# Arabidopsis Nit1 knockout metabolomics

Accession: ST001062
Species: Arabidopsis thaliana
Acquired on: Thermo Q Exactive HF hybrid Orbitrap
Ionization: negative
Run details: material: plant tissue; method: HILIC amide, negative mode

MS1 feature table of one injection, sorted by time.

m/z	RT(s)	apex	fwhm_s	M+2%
203.019	580	1.8e6	12	-
135.029	580	1.3e6	4	-
662.103	580	1.2e6	2	6
540.054	580	7.3e5	2	-
232.046	580	4.7e5	16	-
288.084	580	3.8e5	4	-
239.023	580	3.5e5	14	-
424.049	580	2.9e5	11	-
111.008	580	2.8e5	16	-
159.029	581	5.1e5	14	-
115.003	581	1.0e6	6	-
151.006	581	1.0e6	3	-
246.073	581	5.1e5	2	-
418.084	581	2.8e5	4	-
135.029	583	1.2e6	4	-
101.023	583	8.4e5	4	-
399.046	583	7.4e5	2	15
322.018	583	7.2e5	4	-
231.932	583	5.3e5	22	-
128.034	583	2.0e6	23	-
357.000	583	1.3e6	4	-
615.119	583	1.2e6	3	7
481.060	583	1.0e6	3	-
335.158	583	7.7e5	6	-
222.033	583	7.3e5	12	-
319.031	583	5.4e5	17	-
301.020	583	3.8e5	3	-
521.103	583	3.5e5	3	-
207.014	583	3.4e5	15	-
469.061	583	3.0e5	3	-
453.066	583	2.9e5	4	-
64.755	583	2.8e5	3	-
425.071	583	2.8e5	3	-
355.089	584	2.8e6	4	3
500.102	584	5.3e5	2	-
78.958	584	5.0e5	10	-
275.125	584	4.0e5	2	-
198.017	584	5.0e5	5	-
302.147	585	7.0e5	2	-
689.156	585	2.9e5	2	-
